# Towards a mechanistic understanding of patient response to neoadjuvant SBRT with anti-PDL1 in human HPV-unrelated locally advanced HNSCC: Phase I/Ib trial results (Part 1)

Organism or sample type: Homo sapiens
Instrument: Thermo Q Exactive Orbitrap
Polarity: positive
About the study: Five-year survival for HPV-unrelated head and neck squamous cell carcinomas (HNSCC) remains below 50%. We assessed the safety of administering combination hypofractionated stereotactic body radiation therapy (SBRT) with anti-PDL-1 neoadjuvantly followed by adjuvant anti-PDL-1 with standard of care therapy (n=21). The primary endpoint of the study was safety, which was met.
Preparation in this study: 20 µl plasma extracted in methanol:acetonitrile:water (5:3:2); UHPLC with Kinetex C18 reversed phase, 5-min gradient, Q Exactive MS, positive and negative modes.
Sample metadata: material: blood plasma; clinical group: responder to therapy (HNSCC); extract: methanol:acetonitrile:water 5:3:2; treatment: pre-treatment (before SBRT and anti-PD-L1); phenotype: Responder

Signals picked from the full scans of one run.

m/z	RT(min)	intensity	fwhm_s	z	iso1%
330.264	1.96	4.3e4	3	-	-
112.040	1.96	3.7e4	2	-	-
87.081	1.96	3.6e4	3	-	-
369.351	1.96	3.1e4	4	-	-
689.558	1.97	2.4e5	9	-	-
736.575	1.97	2.2e5	6	-	-
242.230	1.97	2.0e5	3	-	-
125.000	1.97	1.5e5	8	-	-
733.556	1.97	1.3e5	6	-	-
151.112	1.97	1.3e5	5	-	-
717.589	1.97	9.1e4	10	-	-
774.563	1.97	7.8e4	4	1	48
191.074	1.97	7.7e4	3	-	-
731.604	1.97	7.7e4	6	-	-
832.584	1.97	7.5e4	8	1	61
136.076	1.97	6.6e4	3	-	-
165.070	1.97	6.6e4	3	-	-
508.340	1.97	5.7e4	7	-	-
509.379	1.97	5.1e4	5	-	-
722.559	1.97	5.0e4	7	-	-
799.666	1.97	4.7e4	5	-	-
158.154	1.97	4.7e4	7	-	-
706.537	1.97	4.6e4	5	-	-
809.649	1.97	4.5e4	5	-	-
141.127	1.97	4.4e4	3	-	-
245.194	1.97	4.3e4	3	-	-
225.148	1.97	4.2e4	7	-	-
83.086	1.97	4.2e4	4	-	-
767.576	1.97	4.2e4	6	-	-
211.133	1.97	4.1e4	4	-	-
330.228	1.97	4.1e4	3	-	-
179.143	1.97	3.9e4	3	-	-
182.081	1.97	3.8e4	2	-	-
109.522	1.97	3.7e4	2	-	-
229.143	1.97	3.5e4	2	-	-
520.139	1.97	3.2e4	4	-	-
785.650	1.97	1.6e5	9	1	59
146.980	1.97	1.6e5	6	-	-
817.575	1.97	4.0e4	5	-	-
245.211	1.97	3.3e4	2	-	-
667.175	1.97	3.1e4	6	-	-
412.284	1.97	3.1e4	2	-	-
193.089	1.98	1.9e5	4	-	-
240.232	1.98	1.8e5	4	-	-
768.552	1.98	1.0e5	11	1	63
283.263	1.98	8.4e4	11	-	-
83.041	1.98	7.4e4	3	-	-
498.673	1.98	6.9e4	3	-	-
133.101	1.98	6.6e4	6	-	-
144.138	1.98	6.0e4	6	-	-
89.069	1.98	5.9e4	7	-	-
204.087	1.98	5.0e4	9	-	-
155.143	1.98	4.5e4	6	-	-
550.386	1.98	4.2e4	5	-	-
338.341	1.98	3.5e4	4	-	-
154.050	1.98	3.4e4	5	-	-
108.045	1.98	3.1e4	3	-	-
190.050	1.98	2.9e4	5	-	-
83.044	1.98	2.8e4	4	-	-
181.086	1.99	1.9e5	4	-	-
83.082	1.99	1.6e5	4	-	-
302.215	1.99	8.7e4	4	-	-
227.200	1.99	8.2e4	4	-	-
188.128	1.99	4.3e4	4	-	-
151.061	1.99	3.6e4	4	-	-
498.693	1.99	3.5e4	3	-	-
732.553	1.99	2.3e5	9	-	-
342.277	1.99	8.6e4	5	2	45
227.164	1.99	8.3e4	3	-	-
478.326	1.99	7.2e4	5	-	-
185.077	1.99	5.8e4	9	-	-
299.258	1.99	5.5e4	8	-	-
239.163	1.99	5.2e4	5	-	-
179.073	1.99	3.8e4	3	-	-
288.289	1.99	3.7e4	2	-	-
157.050	1.99	3.6e4	3	-	-
103.132	1.99	3.5e4	4	-	-
502.292	2.00	2.4e5	6	1	30
781.555	2.00	2.3e5	9	-	-
260.087	2.00	2.1e5	3	-	-
214.180	2.00	1.5e5	3	-	-
300.110	2.00	1.3e5	3	-	-
277.128	2.00	1.1e5	4	-	-
477.322	2.00	1.1e5	3	-	-
816.573	2.00	8.7e4	5	-	-
744.553	2.00	8.7e4	6	-	-
812.614	2.00	8.7e4	5	1	48
730.537	2.00	8.4e4	9	-	-
766.573	2.00	8.4e4	6	-	-
329.270	2.00	8.1e4	7	-	-
804.551	2.00	7.7e4	9	1	61
295.227	2.00	7.5e4	6	-	-
787.663	2.00	6.5e4	6	-	-
796.582	2.00	6.4e4	6	-	-
197.154	2.00	6.4e4	10	-	-
166.026	2.00	6.2e4	6	-	-
203.091	2.00	6.0e4	4	-	-
296.176	2.00	5.9e4	3	-	-
572.371	2.00	5.9e4	4	-	-
729.589	2.00	5.8e4	5	-	-
478.292	2.00	5.6e4	13	-	-
193.084	2.00	5.5e4	3	-	-
800.578	2.00	4.5e4	6	-	-
796.620	2.00	4.5e4	4	-	-
108.081	2.00	4.3e4	6	-	-
183.149	2.00	4.2e4	2	-	-
156.042	2.00	4.1e4	2	-	-
773.552	2.00	3.8e4	2	-	-
290.268	2.00	3.6e4	3	-	-
132.531	2.00	3.5e4	3	-	-
242.284	2.00	3.1e4	3	-	-
207.174	2.00	2.8e4	2	-	-
351.283	2.00	2.3e4	4	-	-
194.154	2.00	2.3e4	3	-	-
83.487	2.00	9.6e4	6	-	-
752.558	2.00	3.5e4	4	-	-
255.159	2.00	2.6e4	2	-	-
583.208	2.00	2.2e4	4	-	-
269.074	2.01	1.1e5	3	-	-
352.291	2.01	9.1e4	6	-	-
163.112	2.01	7.4e4	4	-	-
322.186	2.01	6.9e4	4	-	-
331.247	2.01	6.2e4	3	-	-
217.105	2.01	6.1e4	6	-	-
209.154	2.01	6.0e4	10	-	-
356.279	2.01	5.4e4	3	-	-
345.283	2.01	4.9e4	1	-	-
281.165	2.01	3.8e4	2	-	-
115.076	2.01	2.8e4	2	-	-
773.651	2.01	2.6e4	2	-	-
775.567	2.01	2.4e4	3	-	-
230.248	2.01	1.9e5	5	1	17
344.279	2.01	1.2e5	3	-	-
811.601	2.01	6.3e4	6	-	-
547.356	2.01	5.9e4	8	-	-
368.279	2.01	5.6e4	4	-	-
731.540	2.01	5.1e4	5	-	-
344.289	2.01	5.0e4	4	-	-
744.587	2.01	4.4e4	2	-	-
815.691	2.01	3.2e4	2	-	-
794.567	2.01	3.2e4	4	-	-
622.407	2.01	3.1e4	2	-	-
423.288	2.01	3.0e4	2	-	-
194.525	2.01	2.3e4	2	-	-
764.597	2.01	2.2e4	3	-	-
130.123	2.01	2.1e4	2	-	-
750.541	2.01	1.8e4	4	-	-
526.293	2.02	1.8e5	4	1	31
105.043	2.02	1.7e5	12	-	-
83.082	2.02	1.6e5	1	-	-
254.248	2.02	1.5e5	4	-	-
163.075	2.02	5.9e4	3	-	-
313.237	2.02	4.9e4	4	-	-
197.165	2.02	4.9e4	5	-	-
199.169	2.02	4.6e4	1	-	-
239.127	2.02	3.6e4	2	-	-
771.570	2.02	3.2e4	2	-	-
358.295	2.02	3.1e4	3	-	-
193.159	2.02	2.8e4	2	-	-
137.065	2.02	2.7e4	1	-	-
94.066	2.02	2.6e4	2	-	-
87.045	2.02	2.5e4	2	-	-
170.081	2.02	2.1e4	3	-	-
727.573	2.02	2.1e4	2	-	-
304.300	2.02	2.1e4	3	-	-
341.251	2.02	1.6e4	2	-	-
174.128	2.02	1.5e4	2	-	-
283.090	2.03	1.5e5	3	1	21
83.041	2.03	9.4e4	2	-	-
273.253	2.04	4.2e4	2	-	-
229.180	2.04	2.7e4	4	-	-
241.179	2.04	2.1e4	4	-	-
455.296	2.04	1.6e4	3	-	-
253.216	2.04	1.6e4	3	-	-
180.065	2.04	1.5e4	3	-	-
173.078	2.04	1.2e4	4	-	-
167.085	2.04	5.2e4	1	-	-
373.274	2.04	3.9e4	4	-	-
233.111	2.04	3.5e4	4	-	-
191.164	2.04	2.9e4	4	-	-
330.246	2.04	2.7e4	3	-	-
371.298	2.04	2.1e4	4	-	-
224.067	2.04	2.0e4	1	-	-
426.321	2.04	1.9e4	1	-	-
250.178	2.04	1.3e4	3	-	-
818.586	2.04	1.2e4	3	-	-
177.164	2.06	2.9e4	4	-	-
463.232	2.06	1.5e4	3	-	-
777.609	2.06	1.0e4	3	-	-
99.081	2.06	9.8e3	4	-	-
181.122	2.06	8.2e3	3	-	-
799.601	2.06	7.9e3	4	-	-
77.044	2.06	6.8e3	3	-	-
279.093	2.07	1.6e5	2	1	17
269.258	2.07	8.9e4	4	1	17
370.295	2.07	7.2e4	4	-	-
450.321	2.07	6.1e4	4	1	27
454.292	2.07	6.1e4	6	-	-
268.263	2.07	5.3e4	6	1	18
82.638	2.07	4.0e4	2	-	-
83.487	2.07	3.7e4	2	-	-
302.305	2.07	3.0e4	2	-	-
109.065	2.07	2.9e4	5	-	-
432.310	2.07	2.8e4	3	-	-
192.138	2.07	2.7e4	2	-	-
595.349	2.07	2.4e4	2	1	56
593.333	2.07	2.2e4	3	-	-
283.238	2.07	2.1e4	4	-	-
195.174	2.07	1.9e4	4	-	-
330.228	2.07	1.6e4	3	-	-
414.300	2.07	1.5e4	3	-	-
86.061	2.07	1.4e4	3	-	-
526.264	2.07	1.4e4	3	-	-
726.559	2.07	1.2e4	4	-	-
740.521	2.07	1.2e4	4	-	-
251.128	2.07	1.1e4	3	-	-
277.201	2.07	1.1e4	3	-	-
720.586	2.07	1.1e4	2	-	-
180.102	2.07	9.9e3	3	-	-
225.148	2.07	9.5e3	4	-	-
766.537	2.07	8.0e3	4	-	-
788.669	2.07	7.7e3	6	-	-
838.629	2.08	6.1e3	4	-	-
460.269	2.11	1.5e5	3	1	26
432.238	2.11	1.0e5	3	1	26
329.005	2.11	3.0e4	3	-	-
119.086	2.11	2.8e4	3	-	-
177.055	2.11	2.5e4	3	-	-
327.008	2.11	2.5e4	3	-	-
295.190	2.11	2.3e4	2	-	-
305.222	2.11	2.1e4	3	-	-
85.068	2.11	1.9e4	3	-	-
311.185	2.11	1.9e4	3	-	-
208.076	2.11	1.6e4	6	-	-
281.138	2.11	1.3e4	5	-	-
122.925	2.11	1.3e4	6	-	-
112.896	2.11	1.2e4	3	-	-
172.170	2.11	1.1e4	8	-	-
233.078	2.11	9.8e3	6	-	-
300.290	2.11	7.6e3	3	-	-
194.154	2.11	7.4e3	6	-	-
279.232	2.11	6.4e3	3	-	-
226.217	2.11	6.1e3	7	-	-
174.149	2.11	5.6e3	5	-	-
718.537	2.11	4.6e3	3	-	-
225.196	2.12	3.9e4	6	-	-
286.143	2.13	5.4e4	3	-	-
90.977	2.13	1.5e4	6	-	-
800.672	2.13	3.7e3	3	-	-
415.211	2.13	2.3e5	5	1	29
304.300	2.13	6.8e4	3	1	27
437.193	2.13	2.8e4	5	1	25
372.311	2.13	2.3e4	2	-	-
453.167	2.13	2.0e4	2	-	-
753.560	2.13	7.7e3	8	-	-
145.986	2.13	7.0e3	6	-	-
767.540	2.13	6.9e3	4	-	-
215.128	2.13	6.4e3	2	-	-
137.065	2.13	5.9e3	6	-	-
344.269	2.13	5.9e3	3	-	-
213.196	2.13	5.9e3	2	-	-
354.318	2.13	5.0e3	4	-	-
241.105	2.15	4.6e3	4	-	-
212.201	2.16	1.3e5	3	1	14
258.279	2.17	9.8e3	8	-	-
137.132	2.17	8.1e3	6	-	-
398.326	2.17	2.3e4	3	1	26
759.633	2.18	1.1e4	11	-	-
337.104	2.18	8.0e3	2	-	-
104.107	2.19	2.1e5	2	-	-
256.300	2.19	1.3e5	3	1	17
302.232	2.19	1.1e4	3	-	-
296.295	2.19	9.6e3	10	-	-
149.060	2.19	8.4e3	3	-	-
170.096	2.19	7.7e3	7	-	-
285.206	2.19	7.5e3	2	-	-
279.206	2.20	1.3e4	2	-	-
352.357	2.21	2.9e4	7	1	22
84.045	2.22	1.3e5	4	-	-
299.061	2.22	8.4e3	8	-	-
195.101	2.22	7.7e3	5	-	-
111.044	2.22	5.7e3	2	-	-
281.165	2.23	3.6e4	4	-	-
424.342	2.23	1.8e4	3	-	-
616.176	2.23	1.3e4	12	-	-
669.175	2.24	8.3e3	3	-	-
538.149	2.24	7.9e3	7	-	-
134.060	2.24	5.3e3	6	-	-
103.087	2.25	8.9e3	7	-	-
108.081	2.26	1.8e4	3	-	-
310.310	2.26	5.4e3	3	-	-
146.117	2.27	2.5e4	3	-	-
136.076	2.27	1.3e4	3	-	-
798.538	2.27	1.0e4	9	-	-
111.067	2.27	7.6e3	3	-	-
130.098	2.27	7.4e3	4	-	-
86.072	2.27	6.4e3	4	-	-
617.179	2.27	5.5e3	9	-	-
85.068	2.27	1.4e4	10	-	-
98.985	2.27	1.1e4	3	-	-
209.154	2.27	9.9e3	10	-	-
374.098	2.27	8.5e3	5	-	-
169.072	2.27	6.8e3	4	-	-
167.081	2.27	6.6e3	4	-	-
267.172	2.28	4.4e4	3	-	-
232.985	2.28	1.6e4	9	-	-
136.076	2.29	1.6e4	5	-	-
235.169	2.29	7.4e3	3	-	-
180.065	2.29	7.3e3	5	-	-
197.154	2.29	6.7e3	4	-	-
390.112	2.30	8.8e3	15	-	-
332.331	2.31	4.8e4	2	-	-
146.117	2.31	3.0e4	8	-	-
163.075	2.31	1.7e4	2	-	-
82.639	2.31	1.7e4	5	-	-
253.227	2.32	3.0e4	4	-	-
200.201	2.32	1.1e4	11	-	-
86.084	2.32	1.0e4	7	-	-
100.113	2.32	9.1e3	7	-	-
160.097	2.32	8.7e3	15	-	-
189.113	2.32	8.0e3	6	-	-
315.093	2.32	7.9e3	5	-	-
227.104	2.32	6.5e3	4	-	-
114.079	2.32	6.5e3	3	-	-
400.342	2.32	4.6e4	2	-	-
399.251	2.32	2.2e4	2	-	-
219.174	2.32	1.6e4	2	-	-
812.670	2.32	6.9e3	4	-	-
85.053	2.32	6.8e3	7	-	-
132.066	2.33	9.8e3	25	-	-
793.556	2.33	8.2e3	8	-	-
340.357	2.33	7.6e3	2	-	-
429.088	2.33	7.4e3	4	-	-
136.075	2.34	1.5e4	11	-	-
269.107	2.34	9.7e3	9	-	-
783.066	2.34	9.3e3	5	-	-
156.102	2.34	7.7e3	11	-	-
230.103	2.34	7.3e3	6	-	-
147.077	2.34	7.1e3	7	-	-
127.062	2.34	6.5e3	7	-	-
149.023	2.35	8.9e4	4	-	-
205.086	2.35	2.0e4	4	-	-
190.050	2.35	1.5e4	5	-	-
272.258	2.35	1.3e4	5	-	-
281.051	2.35	9.3e3	11	-	-
209.103	2.35	8.4e3	6	-	-
189.077	2.35	7.2e3	3	-	-
237.102	2.35	6.9e3	2	-	-
279.159	2.35	8.8e4	3	1	18
256.263	2.35	1.0e4	17	-	-
356.070	2.35	1.0e4	9	-	-
186.131	2.35	8.7e3	3	-	-
83.082	2.36	1.7e4	5	-	-
129.046	2.36	1.3e4	11	-	-
144.138	2.36	8.2e3	4	-	-
137.065	2.36	8.1e3	18	-	-
161.078	2.36	7.6e3	3	-	-
140.036	2.36	7.4e3	12	-	-
83.040	2.37	2.2e4	8	-	-
79.042	2.37	8.9e3	13	-	-
73.077	2.37	9.6e3	12	-	-
99.069	2.37	6.6e3	5	-	-
194.081	2.37	6.4e3	3	-	-
426.357	2.38	8.4e4	4	1	23
326.378	2.38	2.5e4	3	-	-
83.486	2.38	1.9e4	15	-	-
189.113	2.38	9.5e3	3	-	-
185.941	2.39	1.2e4	18	-	-
611.167	2.39	1.2e4	18	-	-
119.082	2.39	1.1e4	13	-	-
99.045	2.39	1.1e4	12	-	-
179.129	2.39	6.9e3	4	-	-
140.034	2.39	6.9e3	5	-	-
86.072	2.39	6.9e3	4	-	-
170.118	2.39	5.8e3	5	-	-
828.550	2.39	1.7e4	11	-	-
795.571	2.39	1.3e4	23	-	-
215.128	2.39	8.4e3	19	-	-
194.140	2.39	6.4e3	3	-	-
284.331	2.40	2.1e4	3	-	-
797.586	2.40	1.3e4	12	-	-
595.136	2.40	1.1e4	19	-	-
170.096	2.40	9.5e3	4	-	-
101.048	2.40	8.8e3	14	-	-
174.128	2.40	8.4e3	4	-	-
254.248	2.40	7.4e3	4	-	-
85.068	2.41	1.6e4	4	-	-
115.070	2.41	1.0e4	21	-	-
169.145	2.41	9.3e3	2	-	-
257.114	2.41	8.6e3	4	-	-
141.015	2.41	8.1e3	16	-	-
151.087	2.41	6.9e3	4	-	-
87.045	2.42	1.1e4	3	-	-
118.065	2.42	1.0e4	7	-	-
181.026	2.42	1.0e4	18	-	-
114.043	2.42	1.0e4	13	-	-
182.081	2.42	9.7e3	13	-	-
299.061	2.42	9.0e3	6	-	-
227.104	2.42	8.7e3	3	-	-
186.131	2.42	8.5e3	2	-	-
